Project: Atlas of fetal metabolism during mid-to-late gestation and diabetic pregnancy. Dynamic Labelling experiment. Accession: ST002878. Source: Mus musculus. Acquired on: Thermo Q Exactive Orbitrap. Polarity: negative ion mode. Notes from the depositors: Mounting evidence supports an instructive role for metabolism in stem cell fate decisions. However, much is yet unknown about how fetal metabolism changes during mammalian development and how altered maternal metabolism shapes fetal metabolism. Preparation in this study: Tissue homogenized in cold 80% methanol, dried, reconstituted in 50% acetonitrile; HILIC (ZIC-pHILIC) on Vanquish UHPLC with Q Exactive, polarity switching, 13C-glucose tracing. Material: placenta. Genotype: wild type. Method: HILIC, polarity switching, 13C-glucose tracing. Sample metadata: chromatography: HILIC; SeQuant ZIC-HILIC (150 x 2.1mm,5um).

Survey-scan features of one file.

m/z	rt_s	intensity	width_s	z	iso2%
276.9308	503	2.5e4	19	-	-
122.9660	503	2.4e4	22	-	-
170.1003	503	1.6e4	32	-	-
127.0386	506	1.2e5	16	-	-
401.0045	506	1.1e5	19	-	-
337.0544	506	1.1e5	22	-	-
345.0094	506	9.3e4	19	-	-
248.9828	506	8.9e4	19	-	-
212.9615	506	7.7e4	16	-	-
515.0537	506	6.0e4	13	-	-
198.0526	506	5.9e4	16	-	-
326.9600	506	5.6e4	13	-	-
336.8975	506	3.9e4	19	-	-
597.0720	506	3.5e4	16	-	-
206.0456	506	2.5e4	25	-	-
220.9352	506	2.4e4	16	-	-
257.9237	506	2.4e4	25	-	-
154.9583	506	2.1e4	32	-	-
197.9567	506	2.0e4	25	-	-
253.0491	510	2.1e5	32	-	-
328.9799	510	1.9e5	13	-	-
251.0027	510	1.7e5	13	-	-
73.0281	510	1.6e5	26	-	-
106.0396	510	1.6e5	13	-	-
103.0386	510	1.2e5	26	-	-
361.0168	510	1.1e5	13	-	-
363.0327	510	1.1e5	19	-	-
362.0305	510	1.0e5	22	-	-
313.0433	510	8.1e4	23	-	-
493.0247	510	7.9e4	16	-	-
343.0188	510	6.0e4	16	-	-
324.9444	510	5.8e4	23	-	-
327.9836	510	5.2e4	23	-	-
381.0425	510	4.6e4	19	-	-
250.0066	510	4.5e4	13	-	-
534.0626	510	4.4e4	13	-	-
382.0414	510	4.1e4	10	-	-
302.9952	510	4.1e4	22	-	-
750.0552	510	3.4e4	13	-	-
391.9791	510	3.2e4	13	-	-
648.1973	510	2.9e4	16	-	-
232.9235	510	2.1e4	13	-	-
192.0167	513	1.8e5	20	-	-
839.0894	513	1.8e5	16	1	-
111.0185	513	1.7e5	23	-	-
503.9978	513	1.6e5	23	1	-
637.0565	513	1.6e5	20	-	-
421.0631	513	1.5e5	20	-	-
698.1339	513	1.5e5	13	-	-
120.9793	513	1.4e5	20	-	-
663.0465	513	1.0e5	16	-	-
659.0374	513	9.6e4	16	-	-
246.9671	513	9.4e4	23	-	-
171.9993	513	8.1e4	23	-	-
817.1061	513	8.0e4	13	-	-
288.0050	513	6.4e4	20	-	-
914.1278	513	5.8e4	16	-	-
272.0024	513	4.2e4	13	-	-
228.9564	513	3.6e4	20	-	-
305.5427	513	3.2e4	13	-	-
230.0214	513	3.1e4	22	-	-
529.9945	513	3.1e4	13	-	-
136.9899	513	3.0e4	105	-	-
110.0345	513	2.0e4	13	-	-
116.9582	513	1.9e4	32	-	-
684.0493	516	2.1e5	20	1	-
563.0665	516	1.6e5	29	1	-
710.0463	516	1.6e5	13	-	-
494.0454	516	1.5e5	23	-	-
611.0879	516	1.1e5	16	-	-
650.0367	516	9.8e4	13	-	-
427.0404	516	9.1e4	16	-	-
151.5192	516	8.7e4	19	-	-
635.1201	516	8.4e4	16	-	-
644.0278	516	8.4e4	16	-	-
746.2819	516	6.4e4	23	-	-
78.9552	516	6.0e4	29	-	-
278.0331	516	5.7e4	26	-	-
426.0449	516	5.5e4	20	-	-
788.0233	516	5.1e4	13	-	-
632.0687	516	4.9e4	13	-	-
853.0487	516	4.7e4	16	-	-
469.9846	516	4.2e4	13	-	-
588.0737	516	4.1e4	26	-	-
323.0470	516	3.3e4	46	-	-
261.0274	516	2.6e4	19	-	-
207.0498	516	2.0e4	19	-	-
213.1849	516	1.9e4	100	-	-
346.0545	519	2.2e5	26	-	-
240.0173	519	2.0e5	23	-	-
171.0397	519	1.1e5	29	-	-
290.0873	519	8.2e4	29	-	-
791.0549	519	6.5e4	13	-	-
124.0389	519	3.4e4	176	-	-
132.8663	519	2.9e4	20	-	-
187.0600	519	2.3e4	29	-	-
106.5057	519	2.1e4	13	-	-
769.0734	522	1.9e5	16	1	-
351.0464	522	1.8e5	13	-	-
448.1115	522	1.6e5	32	1	-
194.9956	522	1.5e5	26	-	-
373.0282	522	1.4e5	13	-	-
589.0214	522	1.4e5	13	-	-
292.0667	522	9.1e4	26	-	-
514.0469	522	8.8e4	13	-	-
284.0073	522	5.6e4	29	-	-
189.0029	522	4.5e4	36	-	-
212.0223	522	4.0e4	23	-	-
102.0263	522	3.9e4	23	-	-
242.0772	522	2.0e4	23	-	-
239.0586	522	1.9e4	61	-	-
241.9591	526	1.4e5	23	-	-
229.0818	526	1.1e5	23	-	-
399.0449	526	1.0e5	20	-	-
313.1703	526	8.6e4	19	-	-
140.0036	526	8.5e4	16	-	-
396.1133	526	7.4e4	19	-	-
220.0816	526	7.3e4	23	-	-
286.0325	526	5.7e4	16	-	-
140.0148	526	5.6e4	13	-	-
167.9959	526	5.2e4	10	-	-
180.0029	526	4.7e4	23	-	-
160.0237	526	4.2e4	19	-	-
184.0603	526	3.3e4	102	-	-
113.0535	526	2.4e4	42	-	-
116.9271	529	2.1e5	13	-	-
139.0056	529	2.0e5	36	-	-
342.0559	529	1.8e5	16	-	-
328.0599	529	1.8e5	13	-	-
260.0879	529	1.8e5	17	-	-
466.0122	529	1.6e5	13	-	-
201.0505	529	1.6e5	17	-	-
395.0621	529	1.5e5	16	-	-
467.0894	529	1.4e5	17	-	-
360.0095	529	1.4e5	13	-	-
291.0826	529	1.3e5	26	-	-
266.0873	529	1.3e5	20	-	-
448.1688	529	1.2e5	13	-	-
272.8825	529	1.2e5	13	-	-
585.0492	529	1.2e5	13	-	-
215.0316	529	1.2e5	10	-	-
140.0160	529	1.2e5	23	-	-
125.0229	529	1.1e5	20	-	-
383.1183	529	1.1e5	29	-	-
161.9923	529	1.1e5	29	-	-
422.0487	529	1.0e5	17	-	-
318.9857	529	9.9e4	17	-	-
464.0043	529	9.3e4	13	-	-
138.9787	529	9.2e4	23	-	-
406.0368	529	8.9e4	13	-	-
704.0862	529	8.6e4	13	-	-
294.0820	529	8.6e4	16	-	-
306.9882	529	8.2e4	16	-	-
270.9673	529	7.9e4	16	-	-
726.0671	529	7.5e4	13	-	-
488.0573	529	7.4e4	10	-	-
248.0766	529	7.3e4	23	-	-
201.0366	529	6.8e4	13	-	-
407.1059	529	6.8e4	13	-	-
177.0391	529	6.4e4	19	-	-
485.9863	529	6.3e4	13	-	-
141.0177	529	5.9e4	16	-	-
159.0284	529	5.9e4	23	-	-
276.0827	529	5.6e4	13	-	-
323.0770	529	5.2e4	20	-	-
221.0655	529	5.2e4	29	-	-
630.1163	529	5.1e4	17	-	-
140.0176	529	4.8e4	20	-	-
290.0984	529	4.4e4	13	-	-
397.0782	529	4.3e4	13	-	-
322.9859	529	4.2e4	13	-	-
189.0504	529	4.0e4	23	-	-
223.0447	529	4.0e4	23	-	-
337.0765	529	3.6e4	16	-	-
380.9888	529	3.5e4	20	-	-
97.0280	529	3.5e4	29	-	-
350.0486	529	3.5e4	16	-	-
379.0678	529	3.4e4	13	-	-
460.1520	529	3.1e4	16	-	-
460.0042	529	3.1e4	13	-	-
331.0710	529	3.1e4	16	-	-
497.1000	529	3.0e4	13	-	-
313.0341	529	2.2e4	19	-	-
169.0857	529	1.9e4	90	-	-
126.0546	529	1.7e4	32	-	-
208.0274	532	2.2e5	26	-	-
341.1076	532	2.2e5	26	1	-
503.1601	532	2.1e5	26	1	-
219.0611	532	1.8e5	16	-	-
280.0124	532	1.4e5	33	-	-
231.0264	532	1.1e5	20	-	-
141.0076	532	6.8e4	20	-	-
425.1287	532	6.4e4	26	-	-
232.0208	532	6.4e4	23	-	-
246.0722	532	5.9e4	16	-	-
228.0615	532	5.6e4	10	-	-
190.0344	532	5.0e4	29	-	-
179.0463	532	4.6e4	13	-	-
489.9908	532	4.1e4	20	-	-
394.0659	532	4.1e4	13	-	-
